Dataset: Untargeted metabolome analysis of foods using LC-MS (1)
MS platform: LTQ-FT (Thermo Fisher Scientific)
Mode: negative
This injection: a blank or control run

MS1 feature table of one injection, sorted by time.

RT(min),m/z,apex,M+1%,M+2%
5.07,352.854,7.2e3,-,-
53.64,233.122,2.5e3,-,-
57.93,247.137,3.9e3,11,-
61.17,261.153,2.1e3,-,-
61.74,261.153,2.6e3,-,-
62.03,261.153,4.3e3,-,-
62.20,261.153,5.0e3,15,-
62.59,242.176,4.0e3,-,-
62.82,613.801,2.2e3,-,-
64.24,690.507,2.1e3,-,-
65.86,275.168,3.4e3,-,-
66.09,280.983,6.1e3,6,-
66.31,690.534,2.1e3,-,-
66.42,275.168,7.1e3,15,-
66.70,285.126,2.8e3,14,-
68.28,289.184,2.5e3,-,-
68.89,289.184,2.5e3,-,-
69.46,289.184,2.9e3,-,-
70.34,690.524,2.3e3,-,-
70.45,289.184,8.4e3,18,-
70.62,347.226,2.4e3,-,-
72.46,303.200,2.9e3,-,-
72.68,252.074,3.9e3,-,-
72.88,628.014,3.8e3,-,-
72.88,1139.439,2.7e3,-,-
72.88,252.072,2.7e3,-,-
72.97,844.115,1.3e4,55,32
72.97,690.533,9.9e3,-,-
72.97,613.816,7.6e3,-,-
72.97,965.317,2.3e3,-,-
73.01,613.807,9.2e3,-,-
73.01,789.175,7.6e3,-,-
73.01,287.048,7.3e3,-,-
73.01,932.325,4.7e3,-,-
73.01,916.330,3.2e3,-,-
73.01,311.168,2.7e3,-,-
73.05,251.071,2.9e6,10,-
73.05,613.771,1.4e4,-,-
73.05,789.142,1.1e4,-,-
73.05,460.337,5.8e3,-,-
73.05,479.852,5.3e3,-,-
73.05,852.149,3.7e3,62,-
73.05,397.001,3.4e3,-,-
73.05,1184.405,2.7e3,89,-
73.05,527.074,2.6e3,-,-
73.09,843.104,1.6e4,-,-
73.09,552.396,1.0e4,-,-
73.09,297.077,1.0e4,-,-
73.09,481.136,7.2e3,-,-
73.09,846.080,6.9e3,-,-
73.09,839.169,6.9e3,-,-
73.09,847.077,6.5e3,-,-
73.09,586.072,5.9e3,-,-
73.09,1348.939,5.9e3,-,-
73.09,1343.898,5.7e3,-,-
73.09,1104.771,5.6e3,-,-
73.09,482.104,5.5e3,-,-
73.09,561.637,4.7e3,-,-
73.09,185.595,4.7e3,-,-
73.09,562.516,4.6e3,-,-
73.09,611.607,4.4e3,-,-
73.09,480.493,4.2e3,-,-
73.09,841.132,4.1e3,-,-
73.09,840.149,4.0e3,-,-
73.09,517.347,3.7e3,-,-
73.09,480.172,3.5e3,-,-
73.09,749.429,3.2e3,-,-
73.09,960.968,3.0e3,-,-
73.09,520.970,2.9e3,-,-
73.09,448.261,2.9e3,-,-
73.09,251.077,2.8e3,-,-
73.09,517.595,2.4e3,-,-
73.09,251.083,2.1e3,-,-
73.12,251.071,3.3e6,8,1
73.12,614.745,1.4e4,-,-
73.12,750.211,1.3e4,-,-
73.12,562.076,1.3e4,-,-
73.12,747.093,1.1e4,-,-
73.12,748.649,1.1e4,-,-
73.12,1058.223,1.0e4,73,-
73.12,561.198,9.9e3,-,-
73.12,675.756,9.8e3,-,-
73.12,563.839,8.7e3,-,-
73.12,673.225,8.6e3,-,-
73.12,610.569,8.4e3,-,-
73.12,424.921,8.1e3,-,-
73.12,394.570,7.6e3,-,-
73.12,644.078,7.5e3,38,-
73.12,518.840,7.2e3,-,-
73.12,920.649,7.2e3,-,-
73.12,615.798,6.3e3,-,-
73.12,603.074,6.0e3,-,-
73.12,483.725,5.9e3,-,-
73.12,845.086,5.8e3,-,-
73.12,460.330,5.3e3,-,-
73.12,751.780,5.1e3,-,-
73.12,519.590,4.8e3,60,-
73.12,293.176,4.8e3,-,-
73.12,648.072,4.8e3,-,-
73.12,520.342,4.0e3,-,-
73.12,451.073,3.2e3,-,-
73.12,439.219,3.1e3,-,-
73.12,750.995,2.8e3,-,-
73.12,745.544,2.7e3,-,-
73.12,353.012,2.7e3,-,-
73.12,368.263,2.7e3,-,-
73.12,670.713,2.3e3,-,-
73.16,1060.217,1.6e5,68,28
73.16,503.150,7.5e4,32,-
73.16,854.144,4.7e4,53,-
73.16,251.069,3.0e4,4,-
73.16,251.074,2.0e4,-,-
73.16,964.836,1.4e4,-,-
73.16,562.956,1.4e4,-,-
73.16,517.719,1.4e4,-,-
73.16,519.215,1.4e4,23,-
73.16,962.254,1.3e4,-,-
73.16,967.433,1.1e4,-,-
73.16,789.155,9.5e3,-,-
73.16,613.696,6.2e3,-,-
73.16,251.075,5.6e3,-,-
73.16,671.967,5.6e3,-,-
73.16,483.075,5.2e3,-,-
73.16,560.761,5.1e3,-,-
73.16,518.092,4.8e3,-,-
73.16,963.543,4.0e3,-,-
73.16,516.232,3.8e3,-,-
73.16,1129.424,3.7e3,-,-
73.16,449.382,3.4e3,-,-
73.16,450.790,3.4e3,-,-
73.16,519.966,3.2e3,-,-
73.16,564.281,3.1e3,-,-
73.16,947.306,2.9e3,-,-
73.16,448.540,2.7e3,-,-
73.16,516.851,2.1e3,-,-
73.19,690.491,1.5e4,-,-
73.19,612.650,1.2e4,-,-
73.19,516.975,1.1e4,-,-
73.19,677.028,1.0e4,-,-
73.19,959.685,1.0e4,-,-
73.19,789.128,1.0e4,-,-
73.19,1124.127,9.8e3,-,-
73.19,560.324,9.5e3,-,-
73.19,1380.947,7.8e3,-,-
73.19,518.466,7.3e3,-,-
73.19,394.574,7.2e3,-,-
73.19,1125.887,5.9e3,-,-
73.19,1354.020,5.9e3,-,-
73.19,424.916,5.8e3,-,-
73.19,674.488,5.4e3,-,-
73.19,966.133,5.4e3,-,-
73.19,559.452,5.4e3,-,-
73.19,520.719,5.3e3,-,-
73.19,394.567,4.8e3,-,-
73.19,481.781,4.7e3,-,-
73.19,502.188,4.6e3,-,-
73.19,564.724,4.3e3,-,-
73.19,450.508,4.3e3,-,-
73.19,559.887,3.0e3,-,-
73.19,842.118,2.9e3,-,-
73.19,480.814,2.9e3,-,-
73.19,251.087,2.5e3,-,-
73.19,251.079,2.3e3,-,-
73.19,251.084,2.3e3,-,-
73.19,298.080,2.2e3,-,-
73.23,690.503,1.3e4,-,-
73.23,613.782,1.2e4,-,-
73.23,1120.623,9.1e3,-,-
73.23,1127.652,8.9e3,-,-
73.23,1122.372,7.9e3,-,-
73.23,449.944,4.1e3,-,-
73.23,394.563,3.9e3,-,-
73.23,1118.878,3.9e3,-,-
73.23,502.176,3.7e3,-,-
73.23,978.294,2.7e3,-,-
73.23,1109.924,2.5e3,-,-
73.23,251.064,2.5e3,-,-
73.23,251.080,2.4e3,-,-
73.23,517.470,2.4e3,-,-
73.27,394.578,7.5e3,-,-
73.27,964.314,5.1e3,-,-
73.27,946.304,4.7e3,-,-
73.27,505.156,4.6e3,-,-
73.27,933.328,3.0e3,-,-
73.27,1198.384,2.9e3,-,-
73.27,649.075,2.7e3,-,-
73.31,690.514,1.2e4,-,-
73.31,613.794,1.1e4,-,-
73.31,330.980,8.8e3,-,-
73.31,552.414,7.5e3,-,-
73.31,424.935,6.1e3,-,-
73.31,502.195,4.2e3,-,-
73.31,847.115,2.8e3,-,-
73.31,289.045,2.2e3,-,-
73.31,325.184,2.1e3,-,-
73.35,552.395,5.4e3,-,-
73.43,613.805,5.8e3,-,-
73.43,1138.435,3.5e3,78,-
73.43,630.011,2.5e3,-,-
73.47,628.014,3.2e3,-,-
73.61,613.780,3.0e3,-,-
73.61,789.140,2.3e3,-,-
73.70,251.069,2.6e3,-,-
73.81,353.215,2.2e3,-,-
74.03,251.071,4.2e4,-,-
74.46,371.226,2.2e3,-,-
74.68,252.075,3.0e3,-,-
74.79,303.200,9.8e3,-,-
74.85,690.486,2.1e3,-,-
75.45,353.215,2.2e3,-,-
76.18,447.134,1.4e4,17,-
76.24,613.781,2.2e3,-,-
76.29,690.497,2.1e3,-,-
76.35,613.773,2.1e3,-,-
76.73,251.071,7.3e3,-,-
77.12,317.215,3.0e3,-,-
77.89,389.237,2.5e3,20,-
77.89,269.131,2.5e3,-,-
77.94,690.517,2.4e3,-,-
77.94,613.795,2.3e3,-,-
78.32,690.499,2.5e3,-,-
78.32,613.778,2.2e3,-,-
78.70,357.247,3.0e3,-,-
78.98,317.215,1.0e4,14,-
79.31,690.486,2.3e3,-,-
79.59,613.786,2.1e3,-,-
79.64,380.977,3.6e3,-,-
79.81,339.236,2.3e3,-,-
79.98,690.520,2.3e3,-,-
79.98,613.798,2.2e3,-,-
80.19,380.977,1.8e4,7,-
80.25,444.973,2.7e3,-,-
80.74,251.071,3.2e3,18,-
81.80,357.247,4.1e3,-,-
82.30,251.071,2.5e3,-,-
82.30,690.523,2.2e3,-,-
82.59,339.236,3.0e3,-,-
82.70,353.215,2.2e3,-,-
83.08,229.181,2.4e3,-,-
83.20,331.231,2.5e3,20,-
83.96,311.169,2.7e3,21,-
84.29,613.800,2.2e3,-,-
84.34,690.524,2.2e3,-,-
84.57,339.236,4.1e3,26,-
84.57,421.263,2.5e3,-,-
84.73,357.247,7.8e3,16,-
84.73,353.215,2.3e3,-,-
85.01,690.516,2.5e3,-,-
85.01,613.793,2.5e3,-,-
85.33,613.805,2.1e3,-,-
85.39,421.263,2.2e3,-,-
85.44,339.236,3.5e3,-,-
85.71,613.782,2.1e3,-,-
85.88,407.266,2.5e3,-,-
86.10,407.266,2.7e3,-,-
86.10,325.184,2.6e3,-,-
86.10,353.215,2.2e3,-,-
86.66,407.266,3.0e3,-,-
87.34,494.970,4.0e3,11,-
87.39,430.973,2.8e4,8,-
87.45,243.197,2.3e3,-,-
87.51,353.215,2.3e3,-,-
87.67,407.266,3.2e3,-,-
87.79,325.184,2.9e3,-,-
87.90,243.197,4.1e3,14,-
88.45,613.768,2.1e3,-,-
88.67,331.249,2.4e3,-,-
88.79,353.215,2.4e3,-,-
88.84,359.262,2.1e3,-,-
89.35,339.236,3.3e3,-,-
89.46,325.184,3.0e3,-,-
89.58,359.262,2.4e3,-,-
89.64,339.236,3.5e3,-,-
89.64,331.249,2.7e3,-,-
89.92,690.514,2.2e3,-,-
89.98,331.249,4.3e3,-,-
89.98,690.505,2.1e3,-,-
89.98,613.785,2.1e3,-,-
90.15,339.236,3.7e3,-,-
90.15,325.184,3.3e3,-,-
90.15,359.262,2.6e3,24,-
90.21,331.249,5.0e3,17,-
90.21,313.239,4.2e3,-,-
90.26,357.247,3.5e3,-,-
90.26,299.259,2.2e3,-,-
90.32,311.169,4.4e3,-,-
90.44,339.200,2.2e3,-,-
90.72,359.262,3.7e3,-,-
91.46,359.262,7.5e3,18,-
91.51,339.236,3.6e3,-,-
91.74,339.200,2.2e3,-,-
91.80,325.184,3.5e3,-,-
91.97,313.239,4.7e3,21,-
92.02,425.240,3.7e3,-,-
92.02,339.236,3.3e3,-,-
92.25,339.200,2.1e3,-,-
92.31,339.236,3.6e3,-,-
92.60,257.212,5.4e3,18,-
92.60,325.184,4.4e3,-,-
92.65,357.247,3.5e3,19,-
92.71,339.200,2.2e3,-,-
92.83,613.800,2.2e3,-,-
93.04,690.531,2.2e3,-,-
93.16,339.200,2.4e3,-,-
93.32,271.228,6.7e3,-,-
93.38,299.259,2.4e3,-,-
93.78,407.266,6.3e3,-,-
93.78,299.259,2.7e3,-,-
93.84,339.236,4.3e3,-,-
94.12,339.200,2.5e3,-,-
94.52,339.236,4.2e3,-,-
94.69,480.970,3.9e4,8,-
94.69,544.967,6.8e3,-,-
94.69,343.268,2.8e3,21,-
94.75,339.236,4.5e3,26,-
94.91,690.546,2.1e3,-,-
95.14,325.184,4.6e3,-,-
95.14,339.200,2.6e3,-,-
95.53,325.184,4.6e3,-,-
95.64,343.268,3.5e3,21,-
95.81,784.449,8.6e3,47,63
95.81,804.507,4.7e3,35,-
95.81,854.490,3.7e3,59,-
95.81,690.526,3.1e3,-,-
95.81,620.182,2.5e3,-,-
95.81,1088.798,2.4e3,73,26
95.81,794.478,2.4e3,36,29
95.81,830.418,2.3e3,46,49
95.81,570.199,2.3e3,-,-
95.86,613.801,2.9e3,-,-
95.96,787.449,2.7e3,-,-
95.96,613.806,2.3e3,-,-
95.96,1078.770,2.3e3,-,-
96.07,299.259,3.8e3,-,-
96.18,271.228,1.7e4,-,-
96.24,339.200,2.8e3,-,-
96.29,325.184,5.0e3,-,-
96.35,343.268,3.4e3,20,-
96.47,339.236,5.9e3,-,-
96.53,357.247,3.8e3,22,-
96.86,611.472,2.7e3,47,-
96.86,647.493,2.5e3,45,-
96.97,679.501,2.4e3,40,-
97.03,271.228,3.7e4,13,1
97.08,407.266,8.2e3,-,-
97.08,339.200,2.7e3,-,-
97.43,315.254,3.1e3,-,-
97.48,325.184,5.5e3,-,-
97.54,299.259,6.1e3,-,-
97.65,339.200,3.1e3,-,-
97.71,339.236,3.9e3,17,-
97.88,339.200,3.0e3,-,-
98.03,784.449,2.3e4,45,63
98.03,1078.769,1.1e4,73,42
98.03,804.506,9.6e3,42,14
98.03,854.489,9.1e3,60,-
98.03,794.478,8.0e3,45,30
98.03,1088.798,7.3e3,77,31
98.03,570.199,3.8e3,-,-
98.03,844.460,3.6e3,39,-
98.03,620.181,3.4e3,-,-
98.03,524.193,3.1e3,-,-
98.03,550.141,2.9e3,19,70
98.03,788.441,2.4e3,63,-
98.03,816.439,2.4e3,51,53
98.03,798.429,2.4e3,49,70
98.03,830.418,2.3e3,-,-
98.03,780.462,2.2e3,34,44
98.08,613.828,3.3e3,-,-
98.08,690.553,3.3e3,-,-
98.08,552.447,2.3e3,-,-
98.19,690.523,2.3e3,-,-
98.30,311.169,8.0e3,-,-
98.30,325.184,5.9e3,-,-
98.41,285.244,4.4e3,-,-
98.64,407.266,1.3e4,-,-
98.64,339.236,3.8e3,23,-
98.64,339.200,3.3e3,-,-
98.81,784.449,2.8e4,45,60
98.81,550.142,2.6e3,-,-
98.81,798.429,2.3e3,50,65
98.81,613.804,2.2e3,-,-
98.81,514.165,2.2e3,-,-
98.86,532.131,2.5e3,-,-
98.91,804.506,1.7e4,43,8
98.91,1078.769,1.6e4,90,52
98.91,1088.798,1.4e4,77,27
98.91,854.489,1.4e4,54,10
98.91,794.478,1.4e4,38,26
98.91,524.193,5.3e3,-,-
98.91,844.460,5.3e3,40,43
98.91,575.144,5.1e3,-,-
98.91,620.181,4.8e3,-,-
98.91,613.820,3.4e3,-,-
98.91,780.462,2.9e3,53,51
98.91,788.442,2.8e3,54,-
98.91,1092.749,2.7e3,80,-
98.91,790.492,2.6e3,57,-
98.91,836.478,2.6e3,-,-
98.91,789.193,2.5e3,-,-
